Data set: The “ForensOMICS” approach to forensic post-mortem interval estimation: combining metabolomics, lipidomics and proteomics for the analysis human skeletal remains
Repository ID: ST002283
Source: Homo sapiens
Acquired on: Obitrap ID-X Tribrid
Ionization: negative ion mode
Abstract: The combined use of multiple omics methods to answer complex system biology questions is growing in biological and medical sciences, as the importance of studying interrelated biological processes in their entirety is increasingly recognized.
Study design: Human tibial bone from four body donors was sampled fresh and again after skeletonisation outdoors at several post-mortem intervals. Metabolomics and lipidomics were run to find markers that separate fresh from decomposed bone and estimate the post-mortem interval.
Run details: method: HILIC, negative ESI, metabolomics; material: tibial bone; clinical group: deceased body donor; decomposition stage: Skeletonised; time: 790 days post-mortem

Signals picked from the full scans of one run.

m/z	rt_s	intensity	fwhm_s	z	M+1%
527.288	628	2.5e4	12	-	-
618.351	628	2.5e4	6	-	-
839.613	628	2.4e4	16	-	-
714.414	628	2.3e4	8	-	-
689.489	629	8.4e4	4	-	-
699.835	629	8.3e4	4	-	-
797.505	629	6.1e4	52	-	-
757.461	629	4.6e4	15	1	51
690.481	629	4.4e4	4	-	-
700.848	629	4.0e4	4	-	-
735.542	629	2.4e4	5	-	-
717.566	629	2.9e4	43	-	-
869.757	629	2.9e4	12	-	-
494.151	629	2.8e4	10	-	-
913.604	630	8.4e4	103	1	59
831.653	630	2.9e4	13	-	-
870.759	630	2.8e4	7	-	-
519.388	630	2.7e4	19	-	-
434.871	630	2.6e4	28	-	-
556.874	630	2.7e4	66	-	-
682.632	630	2.3e4	5	-	-
364.876	631	2.6e4	4	-	-
420.897	631	2.3e4	15	-	-
912.731	631	2.2e4	5	-	-
963.632	632	2.5e4	5	-	-
491.335	632	2.1e4	5	-	-
482.869	632	2.6e4	46	-	-
718.567	632	2.4e4	8	-	-
452.311	633	2.9e4	32	-	-
751.407	633	2.2e4	15	-	-
724.795	633	2.3e4	6	-	-
359.261	634	3.0e4	16	-	-
1078.838	634	2.8e4	31	-	-
723.553	634	2.3e4	5	-	-
413.266	634	2.2e4	4	-	-
789.473	634	2.2e4	3	-	-
823.540	634	6.2e4	74	-	-
902.574	634	4.1e4	50	-	-
722.663	634	2.7e4	5	-	-
489.285	634	2.2e4	10	-	-
868.590	634	2.2e4	68	-	-
895.772	635	3.9e4	5	-	-
601.377	635	2.2e4	12	-	-
776.635	636	7.0e4	5	-	-
683.504	636	2.7e4	31	-	-
1050.799	636	2.6e4	7	-	-
742.569	636	2.1e4	4	-	-
390.873	636	3.5e4	24	-	-
747.428	636	2.8e4	21	-	-
877.742	636	2.4e4	4	-	-
760.765	636	2.3e4	11	-	-
831.742	637	4.1e4	7	1	58
702.623	637	2.7e4	3	-	-
744.568	637	2.6e4	3	-	-
747.658	637	2.5e4	2	-	-
1035.676	637	2.5e4	8	-	-
395.264	637	2.5e4	12	-	-
694.778	637	2.3e4	18	-	-
917.673	637	2.2e4	11	-	-
947.615	637	2.1e4	7	-	-
810.625	637	6.6e4	4	1	59
732.645	637	5.4e4	6	-	-
757.664	637	4.1e4	5	1	53
735.660	637	3.0e4	4	-	-
879.553	637	2.7e4	46	-	-
841.541	637	2.7e4	5	-	-
763.458	637	2.5e4	34	-	-
556.804	637	2.3e4	19	-	-
768.784	637	2.2e4	10	-	-
764.637	638	6.6e4	4	1	40
413.265	638	2.3e4	8	-	-
915.605	638	2.1e4	12	-	-
813.511	639	2.8e4	36	-	-
488.322	639	2.4e4	41	-	-
899.629	639	2.2e4	5	-	-
628.802	639	2.6e4	13	-	-
770.685	640	7.7e4	5	1	64
731.649	640	7.3e4	5	-	-
730.811	640	2.3e4	13	-	-
398.884	640	2.2e4	4	-	-
760.656	640	6.1e4	6	1	45
674.394	640	2.4e4	19	-	-
764.776	640	2.2e4	20	-	-
463.894	640	2.2e4	25	-	-
1000.688	640	2.2e4	4	-	-
919.597	641	7.3e4	11	-	-
824.541	641	4.5e4	15	1	36
845.701	641	3.3e4	8	-	-
363.941	641	2.5e4	12	-	-
738.659	641	2.2e4	6	-	-
692.778	642	2.7e4	20	-	-
727.645	642	3.4e4	2	-	-
964.630	642	2.4e4	15	-	-
846.706	643	2.5e4	3	-	-
520.832	643	2.5e4	4	-	-
777.638	643	3.4e4	10	-	-
1046.697	643	2.3e4	4	-	-
711.658	644	2.4e4	4	-	-
618.351	644	2.6e4	9	-	-
545.313	644	2.4e4	16	-	-
844.795	645	2.6e4	21	-	-
666.839	646	2.5e4	15	-	-
628.802	646	2.2e4	5	-	-
772.794	646	2.1e4	14	-	-
844.700	647	3.3e4	4	-	-
1051.795	647	2.5e4	16	-	-
947.650	647	2.3e4	11	-	-
920.597	647	7.0e4	87	-	-
760.525	647	2.8e4	33	-	-
908.641	647	2.4e4	10	-	-
689.392	647	2.2e4	9	-	-
833.563	648	6.0e4	47	1	45
913.679	648	2.7e4	14	-	-
676.394	649	2.8e4	6	-	-
762.454	649	3.3e4	33	-	-
1179.675	649	2.9e4	7	-	-
958.643	649	2.2e4	9	-	-
877.552	650	7.2e4	38	-	-
962.630	650	3.8e4	24	-	-
1087.748	650	2.9e4	7	-	-
751.408	650	2.4e4	9	-	-
1044.701	650	7.2e4	10	1	59
903.715	650	6.1e4	6	1	71
1049.717	650	5.0e4	5	1	57
971.698	650	3.7e4	9	-	-
723.552	650	2.9e4	15	-	-
1117.704	650	2.5e4	6	-	-
904.569	650	2.5e4	10	-	-
917.673	650	2.4e4	28	-	-
841.539	650	2.2e4	9	-	-
975.714	651	9.3e4	6	1	65
1043.702	651	6.2e4	7	-	-
1111.687	651	4.1e4	7	1	80
1178.031	651	3.8e4	7	1	89
682.508	651	2.8e4	30	-	-
887.728	651	5.6e4	5	1	65
1034.675	651	3.7e4	21	-	-
1033.678	651	3.5e4	7	-	-
1026.689	651	2.4e4	9	-	-
915.606	651	2.4e4	8	-	-
1022.637	651	2.3e4	8	-	-
908.755	651	2.2e4	7	-	-
927.696	652	2.6e4	2	-	-
754.690	654	4.8e4	5	1	41
744.661	654	3.1e4	6	-	-
700.636	654	2.8e4	5	-	-
782.572	654	3.6e4	29	-	-
849.629	654	2.5e4	10	-	-
670.625	654	2.5e4	5	-	-
774.672	655	8.7e4	5	1	37
784.701	655	8.5e4	5	1	57
1006.798	655	2.8e4	35	-	-
963.633	655	2.5e4	25	-	-
1192.925	655	2.3e4	7	-	-
363.941	655	2.1e4	9	-	-
680.654	655	5.3e4	5	1	37
757.545	655	4.6e4	44	-	-
767.576	655	2.8e4	16	-	-
524.848	655	2.4e4	49	-	-
1146.022	656	2.6e4	4	-	-
871.772	656	1.0e5	7	1	54
947.616	657	2.9e4	13	-	-
370.159	657	2.4e4	128	-	-
917.778	657	4.6e4	9	1	73
790.651	657	4.1e4	5	1	58
764.776	659	3.0e4	17	-	-
1087.748	659	2.4e4	9	-	-
584.806	659	2.1e4	7	-	-
834.767	660	2.4e4	43	-	-
395.264	661	2.9e4	16	-	-
599.327	661	2.4e4	9	-	-
1002.653	661	2.2e4	7	-	-
764.453	662	2.6e4	47	-	-
531.882	662	2.2e4	28	-	-
767.574	663	2.3e4	7	-	-
999.687	663	2.2e4	8	-	-
502.857	663	5.1e4	92	-	-
856.560	663	3.9e4	23	-	-
946.612	663	3.3e4	8	-	-
534.282	663	2.5e4	70	-	-
545.313	663	2.5e4	63	-	-
964.630	663	2.1e4	6	-	-
876.611	664	3.2e4	19	-	-
929.594	664	3.0e4	5	-	-
454.847	665	2.2e4	8	-	-
1109.854	665	2.1e4	13	-	-
420.898	665	2.4e4	11	-	-
417.285	665	2.2e4	11	-	-
413.189	665	2.1e4	71	-	-
859.772	666	2.4e4	6	-	-
637.322	666	2.3e4	24	-	-
1050.799	667	3.4e4	39	-	-
588.820	667	2.3e4	19	-	-
429.323	667	2.3e4	11	-	-
714.651	668	4.6e4	6	1	57
768.706	668	4.3e4	5	1	71
580.863	668	2.6e4	28	-	-
940.629	668	2.2e4	18	-	-
1053.797	668	2.1e4	7	-	-
959.718	669	2.2e4	7	-	-
724.680	669	6.8e4	5	1	48
933.573	669	3.5e4	31	1	75
758.677	669	3.1e4	5	1	74
1023.633	669	2.6e4	32	-	-
558.804	669	2.3e4	10	-	-
944.621	670	7.1e4	76	-	-
997.683	670	5.4e4	37	-	-
988.696	670	4.1e4	15	-	-
783.574	670	3.2e4	13	-	-
908.640	670	3.0e4	20	-	-
832.654	670	2.6e4	5	-	-
501.145	670	2.1e4	19	-	-
731.595	670	2.1e4	3	-	-
875.611	670	9.5e4	41	-	-
946.649	670	7.1e4	16	1	53
793.608	670	3.6e4	18	-	-
1046.700	670	3.2e4	31	-	-
993.634	670	2.8e4	33	-	-
799.502	670	2.7e4	15	-	-
1036.672	670	2.6e4	26	-	-
561.345	670	2.3e4	13	-	-
839.541	670	2.2e4	26	-	-
849.630	670	2.2e4	9	-	-
855.558	671	6.4e4	80	-	-
957.646	671	4.3e4	38	1	45
509.878	671	3.6e4	15	-	-
644.380	671	2.8e4	23	-	-
722.406	671	2.7e4	25	-	-
751.408	671	2.4e4	12	-	-
857.556	671	3.4e4	17	-	-
915.604	671	2.6e4	11	-	-
709.361	672	2.2e4	14	1	66
958.715	672	2.1e4	4	-	-
956.647	673	8.8e4	102	-	-
867.589	673	3.8e4	30	-	-
899.628	673	3.3e4	6	1	52
1035.675	673	3.3e4	69	-	-
441.890	673	2.9e4	41	-	-
989.696	673	2.3e4	6	-	-
527.288	673	2.2e4	8	-	-
1192.924	674	2.4e4	13	-	-
618.350	674	2.2e4	6	-	-
583.882	675	2.9e4	98	-	-
971.639	675	2.1e4	7	-	-
818.677	675	1.0e5	4	1	52
845.695	675	4.7e4	6	-	-
622.854	676	3.7e4	20	-	-
854.721	678	6.0e4	7	1	68
920.797	678	5.7e4	4	-	-
919.793	678	5.1e4	5	-	-
844.692	678	4.5e4	6	-	-
947.619	678	3.4e4	9	-	-
905.691	678	2.5e4	5	-	-
599.869	678	2.3e4	13	-	-
873.788	679	8.4e4	6	1	79
958.715	679	2.6e4	8	-	-
941.775	679	3.0e4	6	1	57
601.376	680	2.3e4	9	-	-
847.772	681	3.1e4	3	-	-
536.197	681	2.9e4	34	-	-
406.305	681	2.3e4	12	-	-
801.658	681	3.2e4	7	1	66
660.823	681	2.5e4	6	-	-
762.765	681	2.3e4	6	-	-
1121.885	681	2.1e4	17	-	-
377.299	682	3.0e4	24	-	-
908.640	682	2.9e4	7	-	-
1026.690	682	2.7e4	19	1	64
846.700	682	3.4e4	9	-	-
839.613	682	3.0e4	20	-	-
518.300	685	2.3e4	16	-	-
982.677	686	2.6e4	17	-	-
724.796	686	2.2e4	32	-	-
798.425	686	2.8e4	11	-	-
841.539	687	2.5e4	14	-	-
520.834	688	2.3e4	67	-	-
858.559	689	2.5e4	5	-	-
486.880	689	2.4e4	102	-	-
411.192	689	2.3e4	72	-	-
928.599	689	2.2e4	13	-	-
800.592	690	2.5e4	39	-	-
823.616	691	1.0e5	80	1	51
815.674	691	2.5e4	5	-	-
703.443	691	2.5e4	12	-	-
519.388	691	2.2e4	16	-	-
652.794	691	2.1e4	8	-	-
759.613	691	5.5e4	6	-	-
1094.845	691	2.6e4	17	-	-
580.863	691	2.5e4	16	-	-
660.823	691	2.4e4	50	-	-
845.633	692	4.7e4	58	-	-
946.612	692	3.4e4	8	-	-
420.898	692	2.6e4	8	-	-
666.840	693	2.3e4	20	-	-
833.563	694	2.3e4	3	-	-
828.752	694	2.1e4	12	-	-
863.578	695	2.1e4	22	-	-
938.699	696	2.5e4	30	-	-
824.543	696	2.4e4	5	-	-
742.682	696	2.7e4	3	-	-
796.737	697	3.8e4	5	1	50
1079.839	697	3.1e4	13	-	-
786.708	697	2.7e4	6	-	-
850.636	697	2.7e4	26	-	-
690.841	697	2.3e4	32	-	-
971.639	697	2.3e4	6	-	-
1109.853	697	2.2e4	16	-	-
990.792	698	2.8e4	21	-	-
645.852	698	2.6e4	66	-	-
752.711	698	2.9e4	5	-	-
947.613	698	2.6e4	8	-	-
1036.673	698	2.5e4	14	-	-
840.471	698	2.2e4	6	-	-
710.822	699	3.2e4	66	-	-
733.582	699	2.7e4	37	-	-
359.261	699	2.5e4	27	-	-
876.611	699	3.4e4	16	-	-
896.581	699	3.3e4	57	-	-
763.457	699	2.3e4	7	-	-
592.836	700	2.5e4	83	-	-
751.407	700	2.2e4	5	-	-
899.628	700	2.2e4	31	-	-
972.658	700	3.0e4	6	-	-
624.861	700	2.5e4	6	-	-
1023.633	700	2.5e4	8	-	-
1033.683	700	2.2e4	6	-	-
799.592	701	7.1e4	67	-	-
993.637	701	2.5e4	5	-	-
666.840	702	2.5e4	31	-	-
846.633	702	2.2e4	14	-	-
1029.809	703	5.3e4	4	1	73
825.622	703	2.9e4	106	-	-
685.423	703	2.1e4	17	-	-
908.639	703	2.7e4	12	-	-
395.237	703	2.4e4	6	-	-
703.443	704	2.5e4	6	-	-
522.834	704	2.3e4	18	-	-
987.693	705	6.0e4	30	-	-
829.584	705	3.2e4	18	-	-
552.792	705	2.2e4	3	-	-
729.580	705	6.6e4	5	1	72
698.794	705	4.5e4	43	-	-
915.871	705	4.1e4	6	1	67
973.664	705	2.2e4	6	-	-
488.886	706	2.8e4	58	-	-
420.898	706	2.4e4	12	-	-
524.848	706	2.2e4	19	-	-
958.714	707	2.7e4	9	-	-
927.597	707	2.6e4	17	-	-
454.847	707	2.3e4	60	-	-
999.687	707	2.7e4	13	-	-
846.708	707	2.4e4	5	1	83
1026.689	707	2.3e4	26	-	-
411.285	707	2.2e4	34	-	-
531.881	707	2.2e4	42	-	-
856.738	708	3.5e4	5	1	60
905.601	708	3.0e4	14	-	-
793.608	708	2.8e4	9	-	-
1111.855	708	2.2e4	9	-	-
519.388	709	3.5e4	16	-	-
971.639	709	2.9e4	6	-	-
561.303	709	2.2e4	17	-	-
417.285	710	2.2e4	7	-	-
637.322	711	2.6e4	21	-	-
832.762	711	2.3e4	16	-	-
414.881	711	2.1e4	12	-	-
765.627	713	2.8e4	4	-	-
714.841	714	3.5e4	32	-	-
696.858	714	2.6e4	60	-	-
838.615	714	9.4e4	89	-	-
536.197	715	2.4e4	59	-	-
830.535	715	2.1e4	29	-	-
1087.748	716	3.0e4	50	-	-
1150.878	716	2.4e4	5	-	-
607.323	717	2.6e4	19	-	-
652.794	717	2.2e4	27	-	-
834.654	717	8.9e4	95	-	-
770.794	717	4.8e4	106	-	-
377.299	718	3.2e4	18	-	-
834.767	718	2.2e4	33	-	-
840.563	719	2.7e4	31	-	-
1056.776	719	2.2e4	12	-	-
844.798	720	2.8e4	78	-	-
561.346	720	2.1e4	21	-	-
487.305	721	2.2e4	15	-	-
434.870	721	2.3e4	7	-	-
842.791	722	2.6e4	57	-	-
685.422	722	2.2e4	21	-	-
895.579	724	4.3e4	79	-	-
828.752	724	2.9e4	6	-	-
873.698	724	2.9e4	41	1	61
1069.876	724	2.7e4	5	-	-
993.637	724	2.7e4	7	-	-
1110.857	724	2.2e4	33	-	-
949.590	724	2.1e4	10	1	61
828.585	724	6.2e4	31	-	-
939.627	724	6.0e4	76	-	-
998.685	724	4.7e4	5	-	-
468.895	724	3.1e4	20	-	-
1070.729	724	2.2e4	17	1	64
